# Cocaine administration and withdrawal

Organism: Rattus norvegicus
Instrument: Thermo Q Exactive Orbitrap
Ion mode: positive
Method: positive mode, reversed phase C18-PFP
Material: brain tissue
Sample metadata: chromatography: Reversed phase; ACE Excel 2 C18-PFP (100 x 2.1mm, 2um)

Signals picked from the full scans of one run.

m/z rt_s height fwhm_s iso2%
940.1 289 9.7e4 5 -
930.2 289 7.2e4 2 -
966.5 289 6.7e4 2 -
904.3 289 6.6e4 2 -
899.0 289 6.4e4 3 -
892.9 289 4.6e4 3 -
934.4 289 3.1e4 4 -
999.2 289 1.2e5 4 -
983.2 289 1.1e5 3 -
951.7 289 1.1e5 3 -
995.9 289 9.2e4 3 -
912.5 289 8.4e4 3 -
969.0 289 7.8e4 2 -
932.8 289 6.8e4 4 -
944.6 289 6.3e4 1 -
819.9 289 6.2e4 5 -
928.2 289 6.1e4 3 -
970.7 289 5.5e4 3 -
962.6 289 5.2e4 5 -
242.1 289 3.0e4 3 -
894.3 290 1.0e5 1 -
957.1 290 8.4e4 2 -
958.8 290 8.2e4 4 -
933.8 290 7.5e4 5 -
967.8 290 7.1e4 3 -
871.3 290 5.1e4 5 -
744.4 290 5.0e4 5 -
943.0 290 4.8e4 4 -
850.0 290 4.7e4 3 -
914.9 290 4.4e4 5 -
955.5 290 3.0e4 3 -
908.0 290 9.2e4 2 -
935.0 290 7.8e4 2 -
852.5 290 5.7e4 2 -
874.5 290 3.6e4 3 -
219.1 290 3.5e4 3 -
888.2 291 1.1e5 3 -
891.8 291 9.2e4 3 -
842.9 291 7.7e4 5 -
200.9 291 7.3e4 17 -
966.2 291 6.7e4 3 -
937.4 291 5.8e4 3 -
944.1 291 4.7e4 7 -
740.2 291 4.6e4 5 -
832.2 291 4.0e4 4 -
962.1 291 3.8e4 3 -
829.7 291 3.5e4 4 -
498.1 291 3.2e4 3 -
880.4 291 2.7e4 3 -
972.1 291 7.9e4 2 -
781.3 291 7.7e4 3 -
826.9 291 6.7e4 2 -
805.9 291 5.6e4 2 -
180.4 292 6.7e4 3 -
992.9 292 5.5e4 5 -
948.5 292 4.2e4 3 -
788.6 292 3.9e4 3 -
924.6 292 3.8e4 2 -
926.9 292 3.2e4 4 -
850.5 292 3.0e4 2 -
870.0 292 5.8e4 3 -
703.0 292 3.9e4 4 -
955.4 293 4.6e4 4 -
953.1 293 3.4e4 4 -
278.4 293 4.0e4 4 -
997.3 293 3.8e4 2 -
183.1 293 3.6e4 11 -
979.5 293 3.1e4 2 -
827.4 293 2.8e4 3 -
906.7 293 6.4e4 5 -
803.2 293 6.3e4 2 -
293.1 293 4.7e4 5 -
262.3 293 4.1e4 2 -
351.9 293 3.3e4 2 -
848.5 293 3.1e4 5 -
345.3 293 2.8e4 3 -
294.7 293 2.7e4 4 -
374.9 294 1.2e5 3 -
376.0 294 8.5e4 3 -
293.8 294 5.4e4 4 -
407.5 294 5.0e4 4 -
296.6 294 4.4e4 3 -
865.2 294 4.1e4 4 -
267.0 294 4.1e4 3 -
379.0 294 3.6e4 2 -
292.2 294 3.4e4 3 -
310.8 294 3.2e4 2 -
406.1 294 3.2e4 3 -
403.1 294 3.2e4 2 -
365.1 294 3.0e4 3 -
447.2 294 2.8e4 3 -
405.4 294 1.1e5 3 20
253.1 294 1.0e5 3 -
374.2 294 9.9e4 2 -
404.5 294 7.3e4 4 -
376.9 294 7.2e4 2 -
262.9 294 6.5e4 4 -
408.6 294 6.3e4 2 -
390.4 294 6.1e4 2 -
812.2 294 5.6e4 4 -
